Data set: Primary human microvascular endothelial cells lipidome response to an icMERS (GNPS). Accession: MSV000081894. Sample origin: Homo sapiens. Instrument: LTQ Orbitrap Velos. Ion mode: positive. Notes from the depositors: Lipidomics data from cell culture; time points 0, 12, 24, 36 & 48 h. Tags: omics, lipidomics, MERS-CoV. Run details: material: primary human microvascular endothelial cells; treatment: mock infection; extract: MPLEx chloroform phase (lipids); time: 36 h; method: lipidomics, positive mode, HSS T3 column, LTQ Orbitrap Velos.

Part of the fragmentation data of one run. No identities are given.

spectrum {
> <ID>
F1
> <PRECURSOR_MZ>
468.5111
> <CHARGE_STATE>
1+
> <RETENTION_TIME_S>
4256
         m/z        Abund
-------------------------
    310.3632            2
    339.4149          100
    341.1439            3
}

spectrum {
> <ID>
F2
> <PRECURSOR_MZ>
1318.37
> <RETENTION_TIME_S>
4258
         m/z        Abund
-------------------------
    479.2453           23
    579.7274           19
    581.6607           25
    681.5901           28
    684.6820           68
    707.8607           22
    709.6324           23
    710.4917           38
    711.7014           32
    713.8364           63
    735.8167           32
    736.7347           41
    738.9541           25
    740.0567           25
    741.7555           39
    769.8652           43
    776.0043           60
    919.1154           24
    923.7128           28
    930.5111           32
    958.8950           29
    991.7620           21
   1025.3340           21
   1109.1328           19
   1130.3929           27
   1186.3064           39
   1188.5161           25
   1230.2286           89
   1231.5599           35
   1258.1888           28
   1259.3593           27
   1261.1158           39
   1265.3114           33
   1272.4479           21
   1300.3207          100
   1301.1976           57
}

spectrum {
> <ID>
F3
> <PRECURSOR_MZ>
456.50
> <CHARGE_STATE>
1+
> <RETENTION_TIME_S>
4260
         m/z        Abund
-------------------------
    300.3253           26
    301.3286          100
    302.3319           85
    311.3531            2
    340.3854            2
}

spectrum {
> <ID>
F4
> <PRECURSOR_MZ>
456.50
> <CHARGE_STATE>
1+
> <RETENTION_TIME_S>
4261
         m/z        Abund
-------------------------
    300.4297           27
    301.4185          100
    302.3576           85
}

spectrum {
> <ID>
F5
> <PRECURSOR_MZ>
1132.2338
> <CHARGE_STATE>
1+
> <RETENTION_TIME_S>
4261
         m/z        Abund
-------------------------
    296.3309           10
    297.3343            4
    324.3622            2
    534.5973            2
    535.6002            2
    552.6073           84
    553.6104           93
    554.6135           16
    562.6278            2
    580.6383           82
    581.6416          100
    582.6447           18
}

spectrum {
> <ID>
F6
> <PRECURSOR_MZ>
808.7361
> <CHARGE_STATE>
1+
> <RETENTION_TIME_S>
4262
         m/z        Abund
-------------------------
    509.4660           23
    521.4619            9
    523.4768           23
    535.5111           48
    537.4562          100
    549.4750           42
    551.5137           17
    563.4956           27
    565.5123            6
    577.5240            4
    791.7606            8
}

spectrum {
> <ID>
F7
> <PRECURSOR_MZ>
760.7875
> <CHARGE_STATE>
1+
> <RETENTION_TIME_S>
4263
         m/z        Abund
-------------------------
    184.0497           48
    617.6722            4
    619.7651            3
    700.8068            2
    702.7184            3
    704.7894           12
    707.7902            3
    714.7988            2
    724.7771            5
    725.7661           14
    742.8289           48
    743.8023          100
}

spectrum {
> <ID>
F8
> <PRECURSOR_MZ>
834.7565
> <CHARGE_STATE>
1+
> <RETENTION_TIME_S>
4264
         m/z        Abund
-------------------------
    521.4997            3
    535.5300           54
    537.5425           13
    547.5209            9
    549.5588           49
    561.5978           25
    563.5579          100
    575.5760           24
    577.5854           17
    589.6067           14
    591.6270            4
    603.6106            3
    817.1198            3
    817.8656           19
}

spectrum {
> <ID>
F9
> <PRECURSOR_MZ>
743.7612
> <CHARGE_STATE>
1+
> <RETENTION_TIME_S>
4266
         m/z        Abund
-------------------------
     95.0850           75
     97.1006           47
    107.0850           12
    109.0646           12
    109.1008          100
    111.0800           15
    111.1164           41
    113.0593           60
    121.1008           17
    123.0801           29
    123.1165           98
    125.0957           13
    125.1318           15
    127.0749           17
    135.1166           19
    137.0958           35
    137.1322           65
    141.0908           20
    149.1320           17
    151.1112           21
    151.1477           58
    155.1063           48
    163.1478           14
    165.1271           17
    165.1635           29
    169.1219           18
    177.1633           13
    179.1428           21
    179.1793           19
    183.1374           20
    193.1582           16
    193.1945           15
    197.1531           20
    221.1891           15
    235.2044           13
    725.7533           22
}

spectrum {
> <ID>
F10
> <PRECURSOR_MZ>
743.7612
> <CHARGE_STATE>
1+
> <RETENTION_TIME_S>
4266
         m/z        Abund
-------------------------
    253.2122            5
    267.2599            5
    281.2244            6
    295.3004            5
    309.3343            6
    323.3087            6
    337.3756            8
    351.3315            6
    365.4219            7
    379.4005            6
    393.3970            7
    407.4295            7
    435.4926            5
    449.4607            6
    463.4957            6
    477.4374            5
    491.5123            7
    505.5516            5
    533.5801            5
    547.6091            5
    561.6967            5
    575.6461            4
    589.7014            5
    603.7034            5
    617.6771            5
    645.7629            4
    659.7106            4
    669.8132            3
    673.7672            5
    685.8245            7
    687.8535            7
    697.8629            6
    701.8746            3
    707.8575           12
    725.8514          100
    726.9282            3
}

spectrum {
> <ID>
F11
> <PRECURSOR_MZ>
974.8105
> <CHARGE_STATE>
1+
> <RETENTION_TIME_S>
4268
         m/z        Abund
-------------------------
    313.2345            2
    339.2624            4
    340.3493            2
    624.5372            3
    625.5657            7
    626.5697           15
    627.5881           11
    628.5664           22
    629.5883           11
    630.5693           19
    650.5786            3
    651.5575            9
    652.5524           18
    653.5910           15
    654.5741           30
    655.5388            2
    656.5872            4
    675.5928            6
    676.5531           14
    701.5488            2
    702.5764            7
    940.8176            8
    958.7949          100
}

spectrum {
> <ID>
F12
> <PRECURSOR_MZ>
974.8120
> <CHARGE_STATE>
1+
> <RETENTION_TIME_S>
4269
         m/z        Abund
-------------------------
    311.2090            2
    313.2695            3
    339.2929            6
    601.5350            2
    623.5734            3
    625.5568           21
    627.6046           34
    629.5931           37
    649.5748            6
    651.5776           26
    653.5825           42
    655.5924            7
    675.5670           22
    677.5844            2
    701.5886            8
    703.7001            2
    939.7991            8
    957.8385          100
}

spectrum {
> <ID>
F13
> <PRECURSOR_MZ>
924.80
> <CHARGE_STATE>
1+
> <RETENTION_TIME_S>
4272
         m/z        Abund
-------------------------
    575.5965           22
    577.6000           11
    578.6039            8
    579.5999            7
    597.5906            2
    599.6055            2
    601.6252            7
    603.6463            8
    625.5736           29
    627.6119            8
    631.6395            3
    651.6273            8
    653.6164           18
    889.8618            7
    907.8547          100
}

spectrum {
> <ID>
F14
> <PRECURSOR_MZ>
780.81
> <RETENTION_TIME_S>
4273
         m/z        Abund
-------------------------
    193.2390            8
    390.4585            8
    391.3939            7
    392.3195           39
    420.4360           14
    495.5746            8
    509.5677           18
    521.5938            7
    523.6601            9
    535.6003            7
    537.7164            6
    549.2955            5
    639.6968           19
    655.7877           11
    673.7130           16
    689.9143           11
    692.8757           15
    695.8257            5
    696.7950            6
    697.8857           15
    703.8700            8
    709.9712            9
    711.8714            6
    713.9510            6
    715.7820           26
    716.9686            7
    717.9047           27
    724.8290           11
    727.8749           36
    729.8929           14
    731.8148            6
    745.2961           24
    745.9427           64
    746.8667            9
    762.7130          100
    763.7589           60
}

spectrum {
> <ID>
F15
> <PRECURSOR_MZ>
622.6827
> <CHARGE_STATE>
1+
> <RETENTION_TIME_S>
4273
         m/z        Abund
-------------------------
    267.2890            7
    282.3260           15
    298.2809            7
    300.3247           58
    301.3375            2
    310.3665            5
    323.3242            6
    328.3535            5
    338.4008           19
    354.3708            8
    356.4167          100
    357.3834            2
    366.4153            2
    384.3554            4
    426.4421            9
    468.5715            2
    534.6088            5
    590.7634            3
    592.6973            3
    603.8350            4
    604.7665           21
    605.6600           29
}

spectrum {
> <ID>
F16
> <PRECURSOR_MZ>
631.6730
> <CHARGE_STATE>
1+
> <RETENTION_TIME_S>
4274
         m/z        Abund
-------------------------
    137.0871            5
    151.0981           13
    153.1984            3
    165.1863            7
    179.1814            6
    193.2009            9
    207.2166            4
    267.2372            3
    281.2839            3
    295.3318            4
    309.3051            5
    323.3577            5
    337.3727            7
    351.3994            7
    365.4108            8
    379.3804            7
    393.4048            8
    407.4529            8
    421.4458           12
    449.4666            8
    463.4596           10
    477.4966           12
    487.6667            3
    491.5183           10
    505.5470           11
    519.5974           11
    529.5920            4
    533.5684            6
    543.6846            3
    547.5585           12
    557.5669            3
    561.6381            8
    575.5600            6
    612.5868            7
    613.6714          100
    614.6262           11
}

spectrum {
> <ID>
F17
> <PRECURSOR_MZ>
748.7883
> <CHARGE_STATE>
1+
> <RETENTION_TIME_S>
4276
         m/z        Abund
-------------------------
    184.0429            3
    364.2477            2
    674.8171            4
    695.8105           12
    712.9075            6
    713.8157          100
    714.5284            2
    730.8860           22
    731.8319           27
}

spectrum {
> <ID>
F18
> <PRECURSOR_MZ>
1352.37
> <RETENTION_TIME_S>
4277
         m/z        Abund
-------------------------
    281.0630           37
    282.0018            7
    283.0796            5
    295.1562            4
    325.0627           20
    326.0461            7
    326.9474            8
    341.1011           37
    342.0509           13
    343.0562           13
    355.0980          100
    356.0933           36
    357.0621           26
    359.0698            4
    360.0879            3
    369.1228            5
    371.0999            3
    415.1143            7
    416.0693            6
    429.0682           93
    430.1394           54
    431.1505           37
    503.0991           43
    504.1624           23
    505.1761           24
    577.1343            5
    578.1648            8
    579.2809            5
    652.2786            2
    653.2720            2
   1097.2457            3
   1317.0262            2
   1318.7336            4
   1319.4796            4
   1334.1858            7
   1335.2853            6
}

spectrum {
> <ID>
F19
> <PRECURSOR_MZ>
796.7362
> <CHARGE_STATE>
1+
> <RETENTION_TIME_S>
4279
         m/z        Abund
-------------------------
    495.4930           11
    509.5101            2
    523.5054          100
    537.5350           11
    551.5523           57
    579.5594            5
}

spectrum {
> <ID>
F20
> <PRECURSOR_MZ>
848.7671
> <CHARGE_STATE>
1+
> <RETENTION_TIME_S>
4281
         m/z        Abund
-------------------------
    521.4870           11
    549.5135          100
    551.4686            2
    575.5753           35
    577.5363           58
    603.5501           33
    831.7642           24
}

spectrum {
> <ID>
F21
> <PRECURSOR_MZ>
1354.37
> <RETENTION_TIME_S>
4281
         m/z        Abund
-------------------------
    281.0149           28
    281.9662           15
    283.1065           10
    324.9985           16
    326.0672           13
    327.0417           13
    328.9656            8
    340.9850           39
    342.0841           30
    343.0108           39
    344.0698            8
    344.9611            7
    355.0838          100
    356.0633           69
    357.0554           74
    358.0326           21
    359.0993           15
    360.0608            6
    369.1133            7
    371.1569            6
    416.0700            6
    429.0721           93
    430.1346           79
    431.0840           87
    432.1054           30
    433.0953           19
    503.0840           30
    504.0534           32
    505.1038           42
    506.1273           18
    507.0783           15
    579.1981            7
   1320.7765            9
   1335.8323            6
   1336.7336            9
   1337.5255            7
}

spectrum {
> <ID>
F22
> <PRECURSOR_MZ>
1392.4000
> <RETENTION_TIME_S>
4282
         m/z        Abund
-------------------------
    559.6669            9
    648.7666           10
    670.7753            7
    704.6703           19
    739.9373            8
    745.8536           12
    754.6635            7
    755.6837           17
    765.4951            6
    767.7842           23
    775.7785            5
    780.8263            7
    788.8700            5
    791.0769            7
    808.7400            6
    812.8572            5
    814.9377            6
    817.0178            7
    928.5546           10
    953.1952            7
   1032.9913            7
   1099.9883           17
   1152.2546           14
   1206.0500            9
   1236.7651            6
   1263.3473           14
   1298.4192            8
   1316.4039            6
   1330.4554           10
   1332.5812            6
   1334.4685           10
   1345.9580           16
   1348.5686            6
   1363.4264           13
   1374.6146          100
   1375.5210           12
}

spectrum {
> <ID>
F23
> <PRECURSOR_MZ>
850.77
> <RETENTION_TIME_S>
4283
         m/z        Abund
-------------------------
    521.5297            6
    522.5671           13
    523.5384           10
    549.6456           30
    550.6014           93
    551.5383          100
    552.4915            7
    553.6062            7
    575.6107           11
    576.6609           42
    577.6288           67
    578.5991           56
    579.5570           67
    603.6387            6
    604.5953           28
    605.6039           40
    815.8479            2
    833.1487            6
    833.8458           46
}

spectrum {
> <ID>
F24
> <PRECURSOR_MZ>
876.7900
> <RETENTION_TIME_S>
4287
         m/z        Abund
-------------------------
    547.5530            4
    548.5558            5
    549.5289            6
    550.5560            2
    575.6953           29
    576.6428           82
    577.5676          100
    578.5500           40
    579.5225           39
    601.6703           13
    602.6711           48
    603.5956           66
    604.5746           34
    605.5457           45
    631.6874            2
    841.7846           11
    859.2017            9
    859.8367           83
}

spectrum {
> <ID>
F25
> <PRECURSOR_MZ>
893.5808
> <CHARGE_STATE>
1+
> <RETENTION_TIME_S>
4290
         m/z        Abund
-------------------------
    339.9671            9
    501.5533           62
    519.5316          100
    539.4974            2
    580.7632            4
    819.8530            4
    836.9274            3
    837.9197            4
    858.8903            2
    865.9906            4
    875.1721            8
    875.9637           24
    876.7238            6
}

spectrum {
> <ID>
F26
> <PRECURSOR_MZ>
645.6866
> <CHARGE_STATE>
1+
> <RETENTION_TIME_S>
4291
         m/z        Abund
-------------------------
    137.1075            4
    151.1182            7
    165.1405           11
    179.1114            4
    193.2492            6
    207.1693            5
    239.2180            4
    253.2302            4
    267.2419            5
    281.2751            5
    295.2623            6
    309.3195            8
    323.3488            7
    337.3212            9
    351.3382            9
    365.3680           10
    379.3833           13
    393.3669           14
    407.4209           13
    421.4298           15
    435.4175           14
    449.4735           14
    463.5009           14
    477.4962           16
    491.5072           17
    505.5964           16
    519.5140           16
    529.6552            4
    533.5945           15
    547.6080           14
    561.6080           17
    571.6826            4
    575.6447           14
    589.6249           15
    627.6809          100
    645.6949           81
}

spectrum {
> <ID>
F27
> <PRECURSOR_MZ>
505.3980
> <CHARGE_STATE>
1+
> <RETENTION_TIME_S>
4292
         m/z        Abund
-------------------------
     99.1179            4
    109.0345            8
    111.1525            7
    125.1670            5
    137.1725            8
    139.1423            7
    149.1484            4
    165.1143            5
    183.0925            3
    221.2078            3
    271.2026            3
    277.3179            4
    281.3219            6
    283.1338            8
    295.3419            4
    309.3149            7
    318.8979            3
    361.3975            4
    365.4435            9
    392.3079            6
    393.3279           10
    406.4838            4
    417.4044            6
    421.5113           14
    431.4335            4
    446.3531            4
    447.3658            7
    448.4375            6
    449.4642            7
    450.2458            3
    464.3263            4
    469.5410           10
    474.0105            4
    487.4494          100
    488.4452           10
    496.9739            5
}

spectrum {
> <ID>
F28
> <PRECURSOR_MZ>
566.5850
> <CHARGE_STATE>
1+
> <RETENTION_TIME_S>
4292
         m/z        Abund
-------------------------
    282.3149           19
    296.3305           15
    520.5800          100
}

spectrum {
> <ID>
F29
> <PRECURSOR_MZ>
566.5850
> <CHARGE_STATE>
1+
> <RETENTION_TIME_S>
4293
         m/z        Abund
-------------------------
    520.6524          100
}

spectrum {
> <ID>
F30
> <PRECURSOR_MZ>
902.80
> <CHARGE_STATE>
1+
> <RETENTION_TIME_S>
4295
         m/z        Abund
-------------------------
    601.6290           28
    602.6550           93
    603.5999          100
    604.5807           42
    605.5741           42
    631.6590            3
    867.8421           12
    885.1041           12
    885.8812           99
}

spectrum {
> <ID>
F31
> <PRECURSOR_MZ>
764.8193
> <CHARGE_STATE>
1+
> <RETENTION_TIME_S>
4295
         m/z        Abund
-------------------------
    493.5510            2
    579.5097            5
    689.0789            4
    689.8813           12
    708.8254            3
    709.7882            2
    711.8447           21
    729.8837           66
    746.8671           52
    747.8330          100
}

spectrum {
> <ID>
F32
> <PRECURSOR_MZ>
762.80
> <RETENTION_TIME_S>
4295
         m/z        Abund
-------------------------
    123.1162            2
    184.0729          100
    185.0764            7
    186.0778            3
    744.7902            2
}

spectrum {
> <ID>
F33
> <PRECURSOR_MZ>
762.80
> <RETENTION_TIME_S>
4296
         m/z        Abund
-------------------------
    184.0481           11
    227.1951            2
    255.2538            3
    269.2429            4
    283.2339            4
    297.2972            3
    311.3796            5
    325.2928            5
    339.3708            5
    353.3462            4
    367.3777            5
    395.3450            4
    409.2791            6
    451.3990            4
    465.4883            4
    479.4525            4
    493.5740            4
    507.5577            4
    521.4527            4
    535.6584            3
    577.6323            6
    591.6914            2
    605.7435            2
    619.5197            3
    647.6635            2
    709.8276            5
    726.7584            3
    727.8550           41
    728.9240            2
    743.8536            3
    745.0172           45
    745.8506          100
    746.4807            2
}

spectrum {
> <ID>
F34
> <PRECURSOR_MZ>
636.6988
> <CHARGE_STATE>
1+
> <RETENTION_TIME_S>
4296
         m/z        Abund
-------------------------
    282.3151            8
    296.3306           21
    300.3254           54
    312.3617            1
    324.3618            9
    328.3568            5
    338.3774            9
    340.3925            1
    352.3931           22
    356.3881           42
    380.4238            2
    604.6380            4
    618.6898           15
    636.7001          100
}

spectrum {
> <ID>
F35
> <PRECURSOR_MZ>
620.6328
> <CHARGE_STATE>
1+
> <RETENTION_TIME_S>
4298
         m/z        Abund
-------------------------
    354.4204          100
    355.0521            2
    382.4467           43
    602.7642            4
}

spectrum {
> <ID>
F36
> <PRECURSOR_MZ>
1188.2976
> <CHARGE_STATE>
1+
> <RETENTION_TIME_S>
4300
         m/z        Abund
-------------------------
    296.3304            5
    297.3341            4
    324.3618            3
    325.3683            2
    352.3919            3
    353.3958            3
    580.6378           53
    581.6415           96
    582.6440           54
    583.6472            7
    591.6597            2
    595.6589            3
    608.6690           52
    609.6721          100
    610.6752           62
    611.6789           10
}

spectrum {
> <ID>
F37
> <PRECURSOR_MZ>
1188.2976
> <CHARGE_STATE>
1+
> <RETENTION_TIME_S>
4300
         m/z        Abund
-------------------------
    580.8909           93
    581.6937           70
    582.5967            8
    594.6966            2
    595.7203            3
    608.9431          100
    609.6968           79
    610.5680            9
}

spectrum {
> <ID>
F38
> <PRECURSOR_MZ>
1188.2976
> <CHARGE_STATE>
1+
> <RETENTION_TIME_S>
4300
         m/z        Abund
-------------------------
    268.2993            4
    296.3304           19
    300.3255            2
    324.3619            8
    352.3932           16
    562.6270            8
    580.6376           98
    590.6583            9
    594.6542            3
    608.6689          100
}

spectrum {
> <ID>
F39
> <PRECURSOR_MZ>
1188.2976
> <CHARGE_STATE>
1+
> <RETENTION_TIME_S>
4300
         m/z        Abund
-------------------------
    580.7946           94
    581.6309           53
    594.7230            2
    608.8366          100
    609.6420           60
    610.6389            2
}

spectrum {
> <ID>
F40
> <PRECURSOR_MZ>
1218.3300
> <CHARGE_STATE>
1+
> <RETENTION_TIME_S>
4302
         m/z        Abund
-------------------------
    296.3307            3
    297.3342            3
    352.3940            3
    353.3967            4
    591.6628            3
    592.6660            3
    608.6697           38
    609.6724          100
    610.6756           87
    611.6793           24
}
